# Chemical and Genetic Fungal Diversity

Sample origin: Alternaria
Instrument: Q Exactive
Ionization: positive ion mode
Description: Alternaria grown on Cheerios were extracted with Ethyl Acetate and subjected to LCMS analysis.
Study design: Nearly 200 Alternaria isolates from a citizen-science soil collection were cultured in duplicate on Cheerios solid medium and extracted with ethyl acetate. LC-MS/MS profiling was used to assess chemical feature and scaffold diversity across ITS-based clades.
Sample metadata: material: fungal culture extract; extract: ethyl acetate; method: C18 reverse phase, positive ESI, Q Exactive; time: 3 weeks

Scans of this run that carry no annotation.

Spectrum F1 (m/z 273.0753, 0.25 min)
156.0418 / 1.00;
187.0364 / 0.11;
232.9277 / 0.03;
273.0750 / 0.15

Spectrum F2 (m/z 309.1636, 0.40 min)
127.0725 / 0.25;
136.0616 / 0.19;
139.0725 / 1.00;
140.0772 / 0.03;
151.0724 / 0.66;
159.0276 / 0.03;
171.0986 / 0.21;
183.0986 / 0.28;
268.1034 / 0.03;
277.1378 / 0.02

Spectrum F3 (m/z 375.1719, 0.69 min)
149.0547 / 0.03;
161.0543 / 0.13;
173.0540 / 0.02;
205.0805 / 0.42;
206.0838 / 0.02;
237.1065 / 0.16;
249.1066 / 1.00;
250.1093 / 0.06;
375.1719 / 0.08

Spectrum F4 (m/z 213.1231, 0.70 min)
57.0701 / 0.25;
98.0962 / 0.17;
135.0913 / 0.33;
149.1069 / 0.17;
151.0732 / 0.31;
165.0655 / 0.28;
172.0965 / 0.50;
177.1019 / 0.64;
195.1127 / 0.45;
213.1246 / 1.00

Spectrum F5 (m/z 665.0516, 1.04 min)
343.0215 / 1.00;
344.0248 / 0.17;
345.0186 / 0.79;
346.0222 / 0.06;
439.2011 / 0.05;
440.2037 / 0.10;
495.2671 / 0.05;
496.2682 / 0.13;
552.3336 / 0.08;
608.3940 / 0.09

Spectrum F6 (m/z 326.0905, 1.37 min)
239.0586 / 0.14;
257.0692 / 0.45;
275.0799 / 0.44;
285.0200 / 0.05;
285.0640 / 0.48;
293.0905 / 0.07;
303.0746 / 1.00;
304.0782 / 0.06;
321.0852 / 0.05;
326.0904 / 0.08

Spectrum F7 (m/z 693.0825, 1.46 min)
357.0373 / 1.00;
358.0402 / 0.21;
359.0343 / 0.79;
360.0369 / 0.08

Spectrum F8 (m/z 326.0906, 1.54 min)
239.0583 / 0.19;
257.0692 / 0.69;
275.0799 / 0.51;
285.0641 / 0.58;
286.0673 / 0.05;
293.0907 / 0.05;
303.0746 / 1.00;
304.0782 / 0.06;
321.0836 / 0.04;
326.0905 / 0.08

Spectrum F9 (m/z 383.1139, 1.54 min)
259.0207 / 0.17;
289.0315 / 0.76;
290.0352 / 0.23;
291.0288 / 0.17;
301.0314 / 1.00;
302.0345 / 0.32;
303.0289 / 0.19;
319.0421 / 0.40;
321.0719 / 0.12;
331.0421 / 0.14

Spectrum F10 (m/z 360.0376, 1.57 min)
116.1068 / 0.10;
123.1167 / 0.03;
214.1067 / 0.03;
216.1224 / 0.03;
257.0892 / 0.07;
360.0376 / 1.00

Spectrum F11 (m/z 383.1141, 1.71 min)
236.0229 / 0.43;
254.0332 / 0.19;
259.0202 / 0.18;
278.0336 / 0.18;
289.0314 / 0.82;
290.0345 / 0.17;
301.0312 / 1.00;
302.0344 / 0.31;
303.0288 / 0.20;
319.0412 / 0.44

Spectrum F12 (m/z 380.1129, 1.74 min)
190.0860 / 0.05;
257.0240 / 0.13;
287.0342 / 0.75;
288.0376 / 0.06;
299.0341 / 1.00;
300.0370 / 0.08;
317.0446 / 0.35;
319.0737 / 0.42;
335.0556 / 0.14;
337.0844 / 0.11

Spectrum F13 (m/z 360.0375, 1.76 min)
116.1068 / 0.10;
123.1166 / 0.03;
214.1069 / 0.03;
216.1226 / 0.04;
257.0894 / 0.07;
360.0374 / 1.00

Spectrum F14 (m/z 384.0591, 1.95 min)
192.0326 / 0.10;
210.0435 / 0.11;
218.0117 / 0.13;
224.0289 / 0.07;
236.0226 / 1.00;
237.0254 / 0.07;
254.0332 / 0.38;
278.0335 / 0.46;
296.0440 / 0.09;
305.9848 / 0.04

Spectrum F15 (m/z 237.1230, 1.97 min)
81.0445 / 0.14;
87.0438 / 0.14;
173.1072 / 0.39;
175.1226 / 0.42;
191.1182 / 0.39;
196.0956 / 0.13;
201.1020 / 1.00;
219.0648 / 0.26;
219.1128 / 0.71;
237.1247 / 0.82

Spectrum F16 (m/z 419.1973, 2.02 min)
161.0544 / 0.04;
193.0811 / 0.05;
205.0805 / 0.35;
237.1063 / 0.13;
249.1066 / 1.00;
250.1082 / 0.06;
419.2004 / 0.20

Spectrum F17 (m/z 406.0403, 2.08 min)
161.0541 / 0.08;
249.1062 / 0.40;
258.0045 / 1.00;
267.9894 / 0.07;
276.0151 / 0.30;
282.0028 / 0.17;
285.9989 / 0.42;
300.0146 / 0.65;
318.0248 / 0.07;
375.1696 / 0.07

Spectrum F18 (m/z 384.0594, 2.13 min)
192.0327 / 0.10;
210.0431 / 0.12;
218.0125 / 0.13;
224.0292 / 0.05;
236.0226 / 1.00;
237.0253 / 0.05;
254.0333 / 0.40;
259.0382 / 0.06;
278.0330 / 0.56;
296.0436 / 0.09

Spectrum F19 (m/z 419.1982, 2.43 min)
161.0544 / 0.06;
193.0807 / 0.03;
205.0808 / 0.26;
237.1075 / 0.09;
249.1066 / 1.00;
250.1086 / 0.08;
279.1562 / 0.03;
327.1336 / 0.03;
387.1725 / 0.03;
419.2029 / 0.30

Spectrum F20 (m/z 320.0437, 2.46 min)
84.9595 / 0.29;
207.0326 / 0.44;
221.0116 / 0.20;
225.0427 / 0.46;
239.0217 / 0.12;
251.0217 / 0.13;
269.0327 / 1.00;
279.0167 / 0.33;
287.0433 / 0.53;
297.0270 / 0.51

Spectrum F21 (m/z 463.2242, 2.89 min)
205.0805 / 0.17;
237.1066 / 0.14;
249.1066 / 1.00;
250.1095 / 0.06;
463.2243 / 0.29

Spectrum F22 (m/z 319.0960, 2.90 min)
86.0945 / 0.36;
163.0724 / 0.64;
181.0830 / 0.17;
188.0703 / 0.25;
195.0986 / 0.28;
205.0974 / 0.20;
225.1091 / 0.47;
255.0536 / 0.15;
273.0640 / 1.00;
291.0745 / 0.27

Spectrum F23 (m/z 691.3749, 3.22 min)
207.1352 / 0.03;
304.1512 / 0.03;
321.1665 / 0.26;
322.1664 / 0.05;
393.1986 / 1.00;
394.2016 / 0.12

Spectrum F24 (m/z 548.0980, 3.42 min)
182.0597 / 0.10;
315.1120 / 0.07;
316.1194 / 0.14;
333.1223 / 0.07;
334.1300 / 0.12;
368.0677 / 0.17;
486.0971 / 0.27;
487.1006 / 0.05;
504.1078 / 1.00;
505.1107 / 0.16

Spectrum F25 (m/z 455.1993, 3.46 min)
183.1128 / 0.04;
195.0988 / 0.03;
245.0691 / 0.06;
263.0798 / 0.04;
415.1628 / 0.06;
419.2009 / 0.03;
427.2038 / 0.23;
428.2061 / 0.03;
438.2636 / 0.03;
455.1987 / 1.00

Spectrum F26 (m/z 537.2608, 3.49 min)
205.0804 / 0.15;
237.1066 / 0.12;
249.1066 / 0.55;
261.1064 / 0.43;
293.1326 / 0.23;
325.1586 / 0.13;
337.1586 / 0.39;
475.2237 / 1.00;
476.2257 / 0.12;
507.2498 / 0.21

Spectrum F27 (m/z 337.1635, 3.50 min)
139.0726 / 0.12;
154.0495 / 0.14;
161.0958 / 0.17;
179.1063 / 0.20;
255.1375 / 0.13;
273.1479 / 0.11;
283.1313 / 0.10;
301.1427 / 0.22;
319.1530 / 0.37;
337.1613 / 1.00

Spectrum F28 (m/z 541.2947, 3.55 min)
165.0881 / 0.20;
177.0880 / 0.85;
195.0986 / 0.29;
207.0985 / 1.00;
227.1246 / 0.06;
253.1401 / 0.05;
269.1349 / 0.05;
283.1508 / 0.67;
301.1611 / 0.22;
315.1770 / 0.08

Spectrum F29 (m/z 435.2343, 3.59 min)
181.0491 / 0.02;
351.1769 / 0.27;
352.1805 / 0.04;
353.1563 / 0.05;
370.0715 / 0.03;
399.1769 / 0.02;
403.1700 / 0.03;
417.1855 / 0.11;
418.1813 / 0.02;
435.2406 / 1.00

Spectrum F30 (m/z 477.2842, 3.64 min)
85.0647 / 0.49;
113.0595 / 0.47;
311.2001 / 0.33;
317.1737 / 0.47;
329.2111 / 0.23;
401.2314 / 0.27;
423.2518 / 0.34;
441.2619 / 0.48;
459.2733 / 1.00;
477.2888 / 0.61

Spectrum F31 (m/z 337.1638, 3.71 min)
161.0957 / 0.66;
163.1114 / 0.32;
175.1115 / 0.34;
177.1270 / 0.33;
179.1063 / 0.33;
255.1374 / 0.29;
283.1323 / 0.32;
301.1427 / 0.43;
319.1530 / 1.00;
337.1619 / 0.91

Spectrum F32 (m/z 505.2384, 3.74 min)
84.0806 / 0.12;
156.1016 / 0.05;
168.1015 / 0.22;
239.1750 / 0.04;
267.1698 / 0.77;
268.1731 / 0.07;
295.1644 / 1.00;
296.1676 / 0.10;
323.1593 / 0.17;
505.2372 / 0.07

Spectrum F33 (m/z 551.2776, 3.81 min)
205.0805 / 0.12;
237.1066 / 0.07;
249.1066 / 0.35;
293.1327 / 0.26;
313.1573 / 0.07;
325.1586 / 0.33;
337.1586 / 1.00;
338.1613 / 0.07;
369.1848 / 0.12;
551.2767 / 0.45

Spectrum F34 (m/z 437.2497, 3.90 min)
125.0206 / 0.01;
208.0999 / 0.02;
281.1530 / 0.02;
291.1700 / 0.01;
317.1715 / 0.07;
319.1871 / 0.01;
401.1920 / 0.08;
419.2009 / 0.21;
420.1995 / 0.03;
437.2537 / 1.00

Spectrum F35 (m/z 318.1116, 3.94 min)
148.0753 / 0.04;
161.0957 / 0.04;
177.0907 / 0.04;
179.1063 / 0.07;
236.0577 / 0.03;
254.0693 / 0.13;
272.0800 / 1.00;
273.0834 / 0.07;
290.0905 / 0.26;
295.0957 / 0.16

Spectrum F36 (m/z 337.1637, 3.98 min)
87.0439 / 0.70;
119.0853 / 0.59;
161.0957 / 1.00;
177.1271 / 0.76;
179.1063 / 0.69;
241.1218 / 0.53;
283.1323 / 0.80;
301.1427 / 0.90;
319.1530 / 0.79;
337.1607 / 0.66

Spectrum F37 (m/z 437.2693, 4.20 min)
111.0803 / 1.00;
124.0392 / 0.99;
173.0960 / 0.71;
177.1271 / 0.94;
195.1380 / 0.99;
207.0988 / 0.78;
243.1376 / 0.94;
281.1533 / 0.92;
419.2024 / 0.93;
419.2573 / 0.88

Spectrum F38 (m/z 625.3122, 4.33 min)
217.0804 / 0.30;
249.1066 / 0.95;
261.1066 / 0.19;
337.1587 / 1.00;
367.1690 / 0.53;
369.1848 / 0.43;
399.1953 / 0.27;
563.2758 / 1.00;
595.3022 / 0.44;
625.3127 / 0.30

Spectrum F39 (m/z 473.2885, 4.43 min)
57.0701 / 0.27;
81.0697 / 0.26;
97.0647 / 0.29;
111.0803 / 0.39;
237.1269 / 0.33;
263.1427 / 0.27;
281.1532 / 0.26;
437.2736 / 0.30;
455.2848 / 0.43;
473.2837 / 1.00

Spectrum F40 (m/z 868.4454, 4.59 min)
208.0213 / 0.02;
226.0318 / 0.08;
401.1941 / 0.05;
410.1927 / 0.09;
436.2075 / 0.03;
437.2148 / 1.00;
438.2187 / 0.19;
439.2292 / 0.05;
454.2189 / 0.88;
455.2221 / 0.11

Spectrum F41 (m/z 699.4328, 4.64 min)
229.0743 / 0.11;
247.0848 / 0.05;
269.1055 / 0.09;
333.1728 / 0.08;
351.1833 / 0.11;
369.1937 / 1.00;
370.1971 / 0.11;
387.2044 / 0.29;
410.2204 / 0.14;
699.4332 / 0.12

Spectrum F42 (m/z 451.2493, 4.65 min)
177.0880 / 1.00;
178.0922 / 0.05;
207.0985 / 0.94;
208.1020 / 0.06;
253.1405 / 0.14;
283.1507 / 0.55;
301.1610 / 0.10;
329.1922 / 0.08;
359.2030 / 0.05;
377.2133 / 0.05

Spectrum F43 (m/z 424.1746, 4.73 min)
120.0442 / 0.33;
172.0389 / 0.77;
175.0750 / 0.35;
190.0495 / 1.00;
217.1218 / 0.22;
218.0443 / 0.27;
231.1738 / 0.22;
233.1164 / 0.18;
406.1636 / 0.29;
407.2549 / 0.18

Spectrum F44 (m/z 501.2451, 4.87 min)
59.0494 / 0.03;
163.0362 / 0.03;
295.0785 / 0.08;
351.1927 / 0.04;
361.1978 / 1.00;
362.2013 / 0.10;
423.2523 / 0.03;
483.2703 / 0.19;
484.2777 / 0.03;
501.2461 / 0.93

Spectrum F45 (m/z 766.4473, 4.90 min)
210.0369 / 0.03;
351.2133 / 0.05;
394.2031 / 0.11;
395.2242 / 0.02;
438.2241 / 1.00;
439.2274 / 0.17

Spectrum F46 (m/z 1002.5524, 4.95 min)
210.0368 / 0.02;
394.1979 / 0.16;
438.2240 / 1.00;
439.2273 / 0.11;
587.3179 / 0.27;
588.3217 / 0.04

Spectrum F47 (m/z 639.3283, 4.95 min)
217.0805 / 0.03;
261.1068 / 0.03;
293.1328 / 0.48;
294.1357 / 0.03;
325.1588 / 0.60;
326.1616 / 0.04;
337.1588 / 1.00;
338.1617 / 0.08;
639.3277 / 0.34

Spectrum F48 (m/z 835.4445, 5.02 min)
192.0265 / 0.19;
269.1873 / 0.06;
402.2029 / 0.14;
417.2456 / 0.05;
418.2486 / 0.06;
419.2494 / 0.03;
420.2137 / 1.00;
421.2172 / 0.13;
438.2242 / 0.24;
439.2276 / 0.06

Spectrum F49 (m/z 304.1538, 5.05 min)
113.0595 / 0.62;
240.1378 / 0.14;
258.1473 / 0.09;
260.1277 / 0.07;
268.1327 / 1.00;
269.1355 / 0.10;
286.1435 / 0.45;
286.1772 / 0.04;
287.1429 / 0.05;
304.1519 / 0.58

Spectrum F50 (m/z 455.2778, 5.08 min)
81.0698 / 0.41;
95.0854 / 0.46;
99.0803 / 0.32;
107.0854 / 0.33;
109.1011 / 0.35;
121.1010 / 0.40;
123.1166 / 0.45;
135.1167 / 0.51;
437.2698 / 0.53;
455.2751 / 1.00

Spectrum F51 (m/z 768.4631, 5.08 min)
210.0370 / 0.02;
353.2288 / 0.09;
394.1980 / 0.12;
438.2242 / 1.00;
439.2274 / 0.17

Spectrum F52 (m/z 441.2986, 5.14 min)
69.0699 / 0.46;
71.0855 / 0.35;
81.0698 / 0.41;
95.0854 / 0.40;
99.0803 / 0.36;
107.0854 / 0.37;
111.1166 / 0.68;
139.1115 / 0.41;
423.2507 / 0.39;
441.3052 / 1.00

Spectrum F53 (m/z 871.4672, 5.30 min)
394.1976 / 0.16;
395.2012 / 0.03;
438.2239 / 1.00;
439.2273 / 0.17;
456.2365 / 0.04

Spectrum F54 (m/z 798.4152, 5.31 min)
383.1818 / 0.09;
384.1853 / 0.02;
394.1978 / 0.17;
395.2014 / 0.02;
438.2240 / 1.00;
439.2273 / 0.15

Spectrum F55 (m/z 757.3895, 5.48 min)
177.0880 / 0.20;
207.0985 / 0.14;
261.2209 / 0.05;
262.2244 / 0.05;
337.1587 / 0.68;
338.1619 / 0.06;
381.1847 / 0.15;
397.2837 / 0.05;
413.2110 / 0.06;
757.3893 / 1.00

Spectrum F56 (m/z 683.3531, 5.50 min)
337.1586 / 1.00;
338.1613 / 0.09;
369.1846 / 0.22;
370.1873 / 0.02;
683.3529 / 0.21

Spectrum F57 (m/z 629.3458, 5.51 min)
177.0880 / 0.87;
178.0921 / 0.03;
207.0985 / 1.00;
208.1019 / 0.04;
253.1403 / 0.06;
269.1351 / 0.03;
283.1508 / 0.68;
284.1534 / 0.04;
301.1613 / 0.10;
315.1768 / 0.03

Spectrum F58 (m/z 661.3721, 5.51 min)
177.0880 / 0.81;
207.0985 / 1.00;
208.1017 / 0.05;
253.1404 / 0.06;
269.1350 / 0.05;
283.1508 / 0.76;
284.1536 / 0.05;
301.1612 / 0.14;
315.1768 / 0.07;
351.1830 / 0.11

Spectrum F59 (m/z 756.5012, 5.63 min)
60.0445 / 0.54;
95.0854 / 0.04;
277.1065 / 0.50;
278.1098 / 0.05;
280.2629 / 0.13;
298.2734 / 0.13;
316.2838 / 0.92;
317.2872 / 0.11;
441.2261 / 1.00;
442.2294 / 0.18

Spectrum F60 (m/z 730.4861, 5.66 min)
60.0445 / 0.53;
81.0697 / 0.03;
95.0854 / 0.03;
280.2629 / 0.12;
298.2733 / 0.13;
316.2837 / 1.00;
317.2871 / 0.13

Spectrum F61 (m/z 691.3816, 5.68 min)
60.0446 / 0.13;
177.0880 / 0.77;
207.0985 / 1.00;
208.1020 / 0.06;
253.1402 / 0.10;
269.1349 / 0.07;
283.1508 / 0.68;
284.1534 / 0.06;
301.1612 / 0.24;
316.2838 / 0.24

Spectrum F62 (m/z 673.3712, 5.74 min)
177.0879 / 1.00;
178.0921 / 0.04;
207.0984 / 0.99;
208.1017 / 0.05;
253.1402 / 0.06;
283.1507 / 0.57;
284.1536 / 0.04;
301.1612 / 0.08;
359.2068 / 0.04;
377.2138 / 0.03

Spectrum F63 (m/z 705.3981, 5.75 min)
177.0880 / 0.92;
178.0919 / 0.04;
207.0985 / 1.00;
208.1019 / 0.05;
253.1404 / 0.06;
283.1508 / 0.62;
284.1536 / 0.05;
301.1612 / 0.10;
359.2031 / 0.06;
377.2134 / 0.06

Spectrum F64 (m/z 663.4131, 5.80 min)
213.0794 / 0.26;
229.0743 / 0.92;
231.0900 / 0.22;
247.0848 / 0.41;
252.0903 / 0.22;
333.1726 / 0.20;
351.1832 / 0.96;
369.1938 / 1.00;
392.2099 / 0.52;
663.4131 / 0.60

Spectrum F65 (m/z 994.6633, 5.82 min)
282.2784 / 0.14;
300.2889 / 0.18;
318.2993 / 1.00;
319.3026 / 0.09

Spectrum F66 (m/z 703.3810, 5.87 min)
60.0445 / 0.06;
177.0879 / 0.90;
207.0984 / 1.00;
208.1018 / 0.05;
253.1402 / 0.07;
283.1507 / 0.59;
301.1612 / 0.12;
318.2995 / 0.13;
359.2031 / 0.05;
377.2133 / 0.07

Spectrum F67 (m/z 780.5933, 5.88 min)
60.0445 / 0.38;
282.2785 / 0.12;
300.2890 / 0.16;
318.2994 / 1.00;
319.3028 / 0.13

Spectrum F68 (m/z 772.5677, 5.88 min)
60.0446 / 0.42;
282.2787 / 0.13;
300.2892 / 0.17;
318.2996 / 1.00;
319.3030 / 0.13

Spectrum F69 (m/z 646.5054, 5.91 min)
60.0446 / 0.49;
282.2787 / 0.14;
300.2891 / 0.16;
318.2996 / 1.00;
319.3029 / 0.12;
333.2032 / 0.07;
334.2065 / 0.06;
335.2085 / 0.25;
353.2167 / 0.21;
376.2325 / 0.09

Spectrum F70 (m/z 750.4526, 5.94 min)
60.0437 / 0.05;
318.2997 / 0.13;
333.2032 / 0.05;
334.2065 / 0.04;
335.2186 / 1.00;
336.2219 / 0.12;
437.1924 / 0.05;
438.2257 / 0.24;
439.2290 / 0.05

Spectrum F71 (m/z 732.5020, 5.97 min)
60.0445 / 0.51;
177.0879 / 0.02;
207.0984 / 0.02;
270.2788 / 0.02;
282.2785 / 0.15;
300.2889 / 0.18;
301.2925 / 0.02;
318.2993 / 1.00;
319.3027 / 0.11

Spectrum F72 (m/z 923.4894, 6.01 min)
221.0780 / 0.02;
461.1923 / 0.24;
462.1959 / 0.03;
467.2755 / 0.15;
468.2790 / 0.02;
485.2861 / 1.00;
486.2898 / 0.13

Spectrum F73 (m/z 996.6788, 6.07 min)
72.0443 / 0.04;
270.2788 / 0.02;
282.2785 / 0.14;
300.2890 / 0.17;
318.2994 / 1.00;
319.3027 / 0.09

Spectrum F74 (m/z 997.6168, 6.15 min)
86.0963 / 0.06;
184.0730 / 1.00;
300.2889 / 0.06;
318.2994 / 0.35;
319.3027 / 0.08;
337.1586 / 0.68;
338.1612 / 0.06;
369.1846 / 0.26;
520.3386 / 0.20;
683.3527 / 0.19

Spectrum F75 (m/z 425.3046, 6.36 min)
69.0699 / 0.39;
71.0491 / 0.26;
81.0698 / 0.23;
83.0854 / 0.20;
95.0854 / 0.27;
121.1010 / 0.15;
265.1582 / 0.15;
283.1688 / 0.23;
407.2950 / 0.36;
425.3074 / 1.00

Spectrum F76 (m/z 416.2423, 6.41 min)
74.0599 / 0.44;
102.0548 / 0.74;
119.0854 / 0.78;
120.0653 / 1.00;
159.1166 / 0.82;
188.0551 / 0.55;
200.0914 / 0.59;
297.1843 / 0.51;
398.2289 / 0.77;
416.2397 / 0.73

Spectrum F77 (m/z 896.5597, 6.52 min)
83.0854 / 0.03;
86.0962 / 0.24;
95.0853 / 0.03;
146.9814 / 0.88;
339.2884 / 0.32;
340.2918 / 0.04;
485.2626 / 0.55;
486.2660 / 0.07;
544.3365 / 1.00;
545.3397 / 0.15

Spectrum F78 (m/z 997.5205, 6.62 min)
177.0879 / 0.08;
207.0984 / 0.08;
261.1064 / 0.09;
337.1585 / 0.29;
413.2106 / 0.13;
651.3275 / 1.00;
652.3298 / 0.16;
683.3527 / 0.61;
684.3551 / 0.10;
997.5223 / 0.36

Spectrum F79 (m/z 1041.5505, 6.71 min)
177.0879 / 0.20;
207.0984 / 0.16;
261.1064 / 0.05;
337.1586 / 0.17;
369.1845 / 0.05;
413.2108 / 0.10;
651.3276 / 0.28;
683.3528 / 0.11;
727.3794 / 0.06;
1041.5502 / 1.00

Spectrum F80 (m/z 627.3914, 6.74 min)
333.1725 / 0.58;
334.1760 / 0.06;
351.1831 / 1.00;
352.1865 / 0.10;
369.1936 / 0.22;
370.1970 / 0.02;
374.1991 / 0.42;
375.2023 / 0.05;
392.2099 / 0.03;
627.3909 / 0.62

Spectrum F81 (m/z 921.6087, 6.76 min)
333.1723 / 0.33;
334.1757 / 0.03;
351.1832 / 0.77;
352.1867 / 0.07;
369.1938 / 0.22;
374.1991 / 0.27;
375.2024 / 0.03;
392.2098 / 0.03;
627.3907 / 1.00;
628.3942 / 0.19

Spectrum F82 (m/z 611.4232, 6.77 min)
316.1959 / 0.02;
317.2081 / 1.00;
318.2121 / 0.10;
335.2060 / 0.86;
336.2084 / 0.14;
353.2166 / 0.33;
354.2195 / 0.05;
358.2219 / 0.25;
359.2242 / 0.05;
611.4154 / 0.92

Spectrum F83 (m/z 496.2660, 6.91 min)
139.0725 / 0.05;
184.0732 / 0.05;
228.0992 / 0.54;
229.1028 / 0.04;
291.1562 / 0.43;
292.1597 / 0.03;
314.1357 / 1.00;
315.1391 / 0.10;
371.2185 / 0.10;
496.2628 / 0.15

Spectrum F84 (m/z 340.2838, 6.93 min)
57.0701 / 0.57;
67.0543 / 0.48;
69.0699 / 1.00;
81.0698 / 0.81;
83.0854 / 0.91;
95.0854 / 0.96;
97.1010 / 0.67;
109.1010 / 0.53;
135.1166 / 0.49;
295.2266 / 0.74

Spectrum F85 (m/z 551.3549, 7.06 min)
86.0962 / 0.02;
111.0414 / 0.01;
127.0364 / 0.01;
171.0625 / 0.01;
184.0730 / 0.25;
184.1692 / 0.03;
185.0767 / 0.02;
199.0937 / 0.01;
465.2448 / 0.03;
551.3546 / 1.00

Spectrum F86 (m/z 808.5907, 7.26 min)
58.0646 / 0.03;
144.1017 / 0.07;
236.1488 / 1.00;
237.1521 / 0.06;
478.3518 / 0.19;
479.3542 / 0.03;
480.3677 / 0.03;
496.3625 / 0.68;
497.3657 / 0.11;
498.3779 / 0.10

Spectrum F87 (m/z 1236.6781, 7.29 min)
394.1674 / 0.51;
412.1783 / 1.00;
413.1817 / 0.10;
430.1888 / 0.09;
435.1942 / 0.43;
749.3801 / 0.62;
750.3832 / 0.11;
793.4064 / 0.91;
794.4100 / 0.17;
837.4321 / 0.33

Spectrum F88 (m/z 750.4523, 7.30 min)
102.0912 / 0.04;
142.0473 / 0.04;
192.0265 / 0.04;
210.0370 / 0.41;
335.2185 / 0.06;
337.1767 / 0.03;
420.2134 / 0.03;
438.2241 / 1.00;
439.2274 / 0.16;
750.4506 / 0.41

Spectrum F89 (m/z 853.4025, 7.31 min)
99.0823 / 0.15;
201.1635 / 0.26;
408.1248 / 0.29;
410.1407 / 1.00;
411.1437 / 0.16;
451.1675 / 0.15;
454.1668 / 0.97;
455.1696 / 0.17;
495.1938 / 0.28;
853.3965 / 0.17

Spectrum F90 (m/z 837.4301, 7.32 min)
394.1675 / 0.51;
395.1713 / 0.07;
412.1785 / 1.00;
413.1815 / 0.13;
430.1892 / 0.09;
435.1944 / 0.43;
749.3801 / 0.26;
750.3835 / 0.08;
793.4067 / 0.33;
794.4108 / 0.10

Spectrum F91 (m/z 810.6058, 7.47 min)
58.0653 / 0.03;
144.1017 / 0.07;
162.1121 / 0.03;
236.1488 / 1.00;
237.1522 / 0.06;
480.3676 / 0.17;
481.3707 / 0.03;
498.3780 / 0.55;
499.3813 / 0.10;
810.6083 / 0.09

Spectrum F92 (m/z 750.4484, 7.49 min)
73.0284 / 0.09;
142.0474 / 0.07;
210.0370 / 0.12;
335.2188 / 0.09;
337.1768 / 0.11;
376.2249 / 0.03;
420.2128 / 0.05;
438.2242 / 1.00;
439.2274 / 0.15;
750.4498 / 0.61

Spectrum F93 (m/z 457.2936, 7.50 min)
57.0701 / 0.19;
69.0699 / 0.89;
81.0698 / 0.28;
83.0854 / 0.33;
95.0854 / 0.26;
107.0854 / 0.20;
109.1011 / 0.18;
123.1166 / 0.19;
439.2807 / 0.27;
457.2898 / 1.00

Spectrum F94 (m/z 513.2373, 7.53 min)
59.0493 / 0.01;
69.0698 / 0.01;
114.0912 / 0.02;
170.1536 / 0.01;
181.0023 / 0.02;
355.2237 / 0.32;
356.2270 / 0.04;
385.2342 / 0.01;
396.2501 / 0.01;
513.2370 / 1.00

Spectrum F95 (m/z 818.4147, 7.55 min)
59.0605 / 0.03;
362.1041 / 0.03;
363.1119 / 0.02;
419.1749 / 1.00;
420.1790 / 0.12;
577.2839 / 0.09;
578.2861 / 0.02;
621.3093 / 0.20;
622.3132 / 0.05

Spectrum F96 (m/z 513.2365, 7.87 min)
69.0699 / 0.01;
81.0699 / 0.01;
95.0854 / 0.01;
181.0024 / 0.03;
184.1695 / 0.01;
185.1729 / 0.01;
355.2235 / 0.17;
356.2268 / 0.02;
396.2499 / 0.01;
513.2371 / 1.00

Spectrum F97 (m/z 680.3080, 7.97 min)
344.1974 / 0.13;
364.0711 / 0.14;
412.1562 / 0.34;
421.1409 / 0.13;
438.1438 / 0.32;
465.1310 / 1.00;
609.2602 / 0.89;
610.2636 / 0.18;
637.2913 / 0.26;
680.3095 / 0.45

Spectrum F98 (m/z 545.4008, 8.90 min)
126.0911 / 0.05;
149.0740 / 0.04;
177.0880 / 1.00;
207.0985 / 0.60;
253.1402 / 0.14;
283.1507 / 0.20;
329.1923 / 0.09;
415.3342 / 0.04;
437.3223 / 0.07;
528.4608 / 0.04

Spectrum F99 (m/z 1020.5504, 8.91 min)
201.1634 / 0.06;
377.1276 / 0.03;
421.1539 / 0.04;
577.2838 / 0.43;
578.2871 / 0.08;
621.3091 / 1.00;
622.3122 / 0.19;
779.4170 / 0.03;
823.4446 / 0.10;
824.4476 / 0.03

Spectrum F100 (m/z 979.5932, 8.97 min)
306.2783 / 0.11;
365.1044 / 0.05;
421.1305 / 0.03;
537.3024 / 0.33;
538.3058 / 0.05;
575.5012 / 0.03;
699.3533 / 0.42;
700.3568 / 0.08;
817.5404 / 0.05;
979.5929 / 1.00
